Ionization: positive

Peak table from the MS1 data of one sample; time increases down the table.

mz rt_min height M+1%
585.518 16.74 3.0e1 -
582.593 16.74 6.9e1 46
616.579 16.74 5.6e1 -
565.550 16.74 4.8e1 -
645.611 16.74 4.5e1 -
551.533 16.74 4.1e1 -
546.506 16.74 3.7e1 -
401.299 16.74 3.3e1 -
217.107 16.74 2.7e1 -
509.492 16.74 2.4e1 -
487.373 16.74 2.3e1 -
580.582 16.75 7.6e1 -
632.607 16.75 7.2e1 -
661.649 16.75 4.1e1 -
656.606 16.75 3.9e1 -
575.545 16.75 3.6e1 -
671.607 16.75 2.5e1 -
750.549 16.75 2.2e1 -
557.481 16.75 1.8e1 -
646.619 16.76 6.2e1 -
563.531 16.76 3.7e1 -
696.663 16.76 3.5e1 -
708.527 16.76 2.9e1 -
520.488 16.76 2.8e1 -
279.169 16.76 2.5e1 -
489.412 16.76 2.4e1 -
170.099 16.76 1.6e1 -
355.291 16.76 1.5e1 -
927.258 16.76 1.4e1 -
568.573 16.77 6.3e1 -
576.545 16.77 5.9e1 -
591.571 16.77 5.0e1 -
617.574 16.77 4.5e1 -
670.630 16.77 4.0e1 -
534.499 16.77 3.9e1 -
560.526 16.77 3.5e1 -
512.519 16.77 3.3e1 -
559.498 16.77 2.8e1 -
525.528 16.77 2.4e1 -
731.722 16.77 2.2e1 -
261.138 16.77 2.1e1 -
603.565 16.78 4.6e1 -
653.642 16.78 3.5e1 -
466.431 16.78 2.4e1 -
499.408 16.78 1.8e1 -
593.586 16.79 5.5e1 -
614.561 16.79 4.7e1 -
651.651 16.79 3.9e1 -
598.529 16.79 3.6e1 -
712.667 16.79 3.1e1 -
605.581 16.79 6.6e1 -
631.583 16.79 5.3e1 -
443.344 16.79 3.6e1 -
570.485 16.79 3.1e1 -
507.471 16.79 2.6e1 -
336.322 16.79 1.8e1 -
660.639 16.80 6.5e1 -
616.582 16.80 5.8e1 -
552.560 16.80 5.7e1 -
567.567 16.80 5.5e1 -
562.527 16.80 5.0e1 -
581.585 16.80 4.9e1 -
690.685 16.80 4.4e1 -
672.654 16.80 4.3e1 -
561.509 16.80 3.5e1 -
587.530 16.80 3.5e1 -
583.606 16.80 2.6e1 -
136.021 16.80 1.4e1 -
646.634 16.81 6.3e1 -
644.614 16.81 5.3e1 -
146.983 16.81 3.6e1 -
313.240 16.81 2.7e1 -
542.592 16.81 1.8e1 -
719.744 16.81 1.8e1 -
440.367 16.81 1.8e1 -
624.639 16.82 6.4e1 -
664.675 16.82 5.5e1 -
688.673 16.82 4.1e1 -
526.536 16.82 3.9e1 -
629.577 16.82 3.7e1 -
555.583 16.82 2.5e1 -
619.605 16.83 6.0e1 -
595.590 16.83 5.5e1 -
554.562 16.83 5.0e1 -
664.687 16.83 4.9e1 -
678.694 16.83 4.4e1 -
556.583 16.83 3.1e1 -
385.300 16.83 3.1e1 -
597.613 16.83 3.0e1 -
704.565 16.83 2.1e1 -
577.409 16.83 2.0e1 -
526.436 16.83 1.8e1 -
553.552 16.84 3.9e1 -
709.676 16.84 2.3e1 -
424.377 16.84 2.0e1 -
407.340 16.84 1.9e1 -
111.019 16.84 1.8e1 -
595.605 16.85 5.5e1 -
591.557 16.85 5.2e1 -
623.621 16.85 4.9e1 -
357.266 16.85 3.8e1 -
102.128 16.85 2.9e1 -
578.573 16.85 6.7e1 -
660.634 16.85 6.4e1 56
638.646 16.85 5.9e1 -
647.622 16.85 5.3e1 -
614.570 16.85 4.4e1 -
565.556 16.85 4.3e1 -
684.640 16.85 4.2e1 -
678.677 16.86 6.0e1 -
601.544 16.86 4.8e1 -
633.602 16.86 4.3e1 -
763.537 16.86 2.6e1 -
732.725 16.86 2.5e1 -
261.138 16.86 2.1e1 -
746.756 16.86 1.7e1 -
650.649 16.87 7.1e1 -
635.619 16.87 5.8e1 -
494.469 16.87 3.4e1 -
399.309 16.87 3.2e1 -
521.490 16.87 2.6e1 -
327.252 16.87 2.0e1 -
744.719 16.87 1.9e1 -
484.485 16.87 1.9e1 -
335.283 16.87 1.5e1 -
526.427 16.87 1.5e1 -
662.655 16.88 6.7e1 -
593.577 16.88 5.8e1 -
579.560 16.88 4.9e1 -
628.586 16.88 4.6e1 -
540.553 16.88 4.5e1 -
525.515 16.88 2.7e1 -
537.172 16.88 2.3e1 -
341.264 16.88 2.1e1 -
609.612 16.89 6.1e1 -
652.664 16.89 5.8e1 -
607.601 16.89 5.6e1 -
666.676 16.89 5.4e1 -
629.567 16.89 3.5e1 -
535.501 16.89 3.1e1 -
768.727 16.89 1.7e1 -
554.457 16.89 1.4e1 -
622.634 16.90 7.5e1 -
564.548 16.90 6.5e1 -
577.541 16.90 4.7e1 -
551.535 16.90 4.4e1 -
584.614 16.90 2.9e1 -
111.023 16.90 2.9e1 -
556.463 16.90 2.2e1 -
424.361 16.90 1.8e1 -
621.621 16.90 5.7e1 -
554.574 16.90 5.5e1 -
589.550 16.90 4.8e1 -
574.537 16.90 3.9e1 -
496.484 16.90 3.2e1 -
543.457 16.90 1.6e1 -
562.537 16.91 5.3e1 -
508.478 16.91 3.1e1 -
722.706 16.91 3.1e1 -
599.520 16.91 3.1e1 -
492.460 16.91 2.4e1 -
632.618 16.92 7.3e1 -
676.669 16.92 6.1e1 -
574.530 16.92 4.9e1 -
565.546 16.92 4.3e1 -
553.549 16.92 4.1e1 -
643.585 16.92 3.9e1 -
313.240 16.92 3.0e1 -
429.338 16.92 2.4e1 -
528.559 16.92 1.4e1 -
590.566 16.93 7.5e1 -
604.575 16.93 6.9e1 -
552.556 16.93 6.4e1 -
644.613 16.93 5.7e1 -
674.666 16.93 5.1e1 -
706.695 16.93 4.6e1 -
393.309 16.93 4.3e1 -
651.657 16.93 4.0e1 -
745.624 16.93 2.3e1 -
464.418 16.93 1.7e1 -
136.025 16.93 1.7e1 -
497.492 16.93 1.5e1 -
649.641 16.94 6.0e1 -
146.987 16.94 4.1e1 -
549.513 16.94 3.8e1 -
575.534 16.94 3.7e1 -
401.290 16.94 3.1e1 -
512.528 16.94 3.0e1 -
149.026 16.94 2.7e1 -
498.506 16.94 2.6e1 -
579.566 16.95 5.9e1 -
540.544 16.95 5.1e1 -
603.563 16.95 4.7e1 -
686.639 16.95 4.7e1 -
589.554 16.95 4.1e1 -
696.662 16.95 3.7e1 -
586.534 16.95 3.5e1 -
542.450 16.95 2.0e1 -
759.657 16.95 1.5e1 -
610.623 16.95 7.3e1 -
